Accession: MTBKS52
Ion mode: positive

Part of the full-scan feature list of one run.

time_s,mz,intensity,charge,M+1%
695,165.995,1.0e1,-,-
696,184.985,2.7e1,-,-
696,262.227,1.2e1,-,-
696,243.887,9.1e0,-,-
696,532.347,4.4e1,-,-
696,635.216,2.1e1,-,-
696,243.207,1.4e1,-,-
697,538.312,5.0e1,1,27
697,632.200,1.5e1,-,-
697,511.252,9.1e0,-,-
697,139.992,3.5e1,-,-
697,571.244,2.6e1,-,-
697,580.293,2.4e1,1,42
697,569.227,2.0e1,-,-
697,601.254,1.6e1,-,-
697,311.030,1.5e1,-,-
698,633.210,1.5e1,-,-
698,165.989,1.5e1,-,-
698,309.211,1.3e1,-,-
698,286.120,1.1e1,-,-
699,141.958,4.4e1,-,-
699,111.978,1.4e1,-,-
699,338.279,1.1e1,-,-
701,143.963,2.8e1,-,-
701,169.980,1.1e1,-,-
702,537.316,9.1e0,-,-
703,619.278,2.4e1,-,-
703,101.071,1.1e1,-,-
703,243.885,1.0e1,-,-
704,597.301,3.4e1,1,35
704,111.983,1.6e1,-,-
705,138.977,9.1e0,-,-
706,523.285,2.2e1,-,-
707,140.997,1.8e1,-,-
707,125.974,9.1e0,-,-
708,169.985,9.1e0,-,-
708,335.152,9.1e0,-,-
713,128.949,2.6e1,-,-
713,182.973,2.3e1,-,-
713,154.993,1.3e1,-,-
714,529.254,2.6e1,1,38
715,336.266,1.5e1,-,-
715,490.259,1.1e1,-,-
715,101.507,9.8e0,-,-
715,130.966,1.6e1,-,-
715,101.071,1.6e1,-,-
716,125.966,9.1e0,-,-
716,139.022,9.1e0,-,-
716,489.265,4.5e1,-,-
716,112.959,9.1e0,-,-
717,434.249,9.1e0,-,-
717,112.517,2.3e1,-,-
717,433.239,2.3e1,-,-
717,145.957,1.4e1,-,-
718,186.967,4.0e1,-,-
718,455.219,1.5e1,-,-
719,184.988,3.0e1,-,-
719,142.989,1.6e1,-,-
719,415.218,1.1e1,-,-
720,223.985,1.3e1,-,-
720,111.984,1.3e1,-,-
721,130.966,1.5e1,-,-
721,100.011,1.5e1,-,-
721,455.212,1.5e1,-,-
723,115.967,2.8e1,-,-
723,128.952,2.1e1,-,-
723,186.152,9.8e0,-,-
724,440.351,1.9e1,-,-
724,396.333,1.5e1,-,-
724,445.313,4.4e1,1,26
724,184.988,3.8e1,-,-
724,366.325,1.9e1,-,-
724,159.970,1.1e1,-,-
725,313.243,4.7e1,-,-
725,139.025,9.1e0,-,-
726,358.271,1.3e1,-,-
727,156.989,1.6e1,-,-
727,144.987,1.2e1,-,-
727,223.993,1.2e1,-,-
728,241.885,1.7e1,-,-
729,158.965,4.8e1,-,-
729,184.985,2.7e1,-,-
730,112.515,2.0e1,-,-
730,130.967,1.8e1,-,-
730,113.014,2.3e1,-,-
730,140.997,2.1e1,-,-
731,277.183,5.3e1,-,-
732,518.320,1.8e1,-,-
733,579.289,3.9e1,-,-
733,597.305,2.1e1,-,-
733,130.973,1.4e1,-,-
733,619.290,1.1e1,-,-
733,125.963,9.7e0,-,-
734,184.988,4.7e1,1,4
734,128.952,2.0e1,-,-
734,143.962,4.1e1,-,-
735,524.353,9.1e0,-,-
735,523.363,3.7e1,-,-
735,137.970,1.8e1,-,-
735,156.994,1.1e1,-,-
735,125.976,1.0e1,-,-
736,158.962,4.6e1,-,-
736,101.073,1.4e1,-,-
736,182.966,2.2e1,-,-
737,141.986,2.7e1,-,-
737,159.969,1.2e1,-,-
738,243.885,1.6e1,-,-
740,241.886,2.2e1,-,-
740,117.963,1.3e1,-,-
741,145.959,1.7e1,-,-
742,154.988,1.5e1,-,-
742,130.968,1.9e1,-,-
742,165.991,1.2e1,-,-
743,313.904,1.3e1,-,-
745,156.996,1.1e1,-,-
745,321.192,1.0e1,-,-
746,143.960,3.5e1,-,-
746,141.959,4.2e1,-,-
747,335.254,2.2e1,-,-
747,241.891,1.5e1,-,-
747,113.965,3.6e1,-,-
747,140.997,2.5e1,-,-
747,117.962,1.4e1,-,-
748,124.960,9.1e0,-,-
749,223.992,1.6e1,-,-
749,101.012,9.6e0,-,-
749,165.987,1.7e1,-,-
749,100.011,1.3e1,-,-
750,480.312,1.6e1,-,-
751,101.071,1.6e1,-,-
751,158.003,9.1e0,-,-
751,149.026,1.6e1,-,-
752,130.969,1.6e1,-,-
752,313.898,1.0e1,-,-
752,113.965,3.7e1,-,-
752,178.990,9.8e0,-,-
753,100.013,9.1e0,-,-
753,125.965,1.0e1,-,-
754,140.995,2.8e1,-,-
754,145.956,1.7e1,-,-
755,156.990,1.5e1,-,-
755,142.992,1.3e1,-,-
755,111.981,1.1e1,-,-
756,223.984,1.8e1,-,-
757,301.142,5.1e1,-,-
757,182.968,3.0e1,-,-
757,117.961,1.3e1,-,-
757,128.952,2.4e1,-,-
757,137.965,1.3e1,-,-
758,101.075,1.3e1,-,-
758,138.973,9.1e0,-,-
759,100.013,1.1e1,-,-
759,245.880,9.5e0,-,-
760,112.516,2.9e1,-,-
760,165.991,1.9e1,-,-
760,142.989,1.2e1,-,-
761,125.978,1.2e1,-,-
761,158.963,4.1e1,-,-
761,130.970,1.4e1,-,-
762,159.964,9.1e0,-,-
762,141.984,2.9e1,-,-
762,178.986,1.0e1,-,-
763,138.968,9.4e0,-,-
764,158.966,2.9e1,-,-
764,154.968,1.5e1,-,-
764,125.973,1.4e1,-,-
764,223.990,1.8e1,-,-
765,184.989,3.9e1,-,-
765,429.319,9.1e0,-,-
766,182.968,3.0e1,-,-
766,130.973,1.2e1,-,-
766,165.990,2.1e1,-,-
766,156.995,1.4e1,-,-
766,137.966,1.3e1,-,-
766,154.990,1.1e1,-,-
767,101.069,1.3e1,-,-
768,143.959,3.5e1,-,-
768,113.015,2.7e1,-,-
768,144.989,1.1e1,-,-
768,140.996,2.4e1,-,-
770,143.962,4.4e1,-,-
770,101.509,1.2e1,-,-
770,284.910,1.1e1,-,-
771,385.291,1.2e1,-,-
771,178.991,9.1e0,-,-
771,184.984,3.9e1,-,-
772,241.883,1.9e1,-,-
773,113.967,2.5e1,-,-
774,301.148,1.0e1,-,-
775,141.961,4.1e1,-,-
776,113.014,2.3e1,-,-
776,128.947,1.3e1,-,-
776,125.965,1.0e1,-,-
777,531.270,3.0e1,1,30
777,144.981,1.1e1,-,-
778,114.013,1.0e1,-,-
778,141.985,3.1e1,-,-
778,565.209,1.5e1,-,-
779,141.960,3.2e1,-,-
779,223.991,1.8e1,-,-
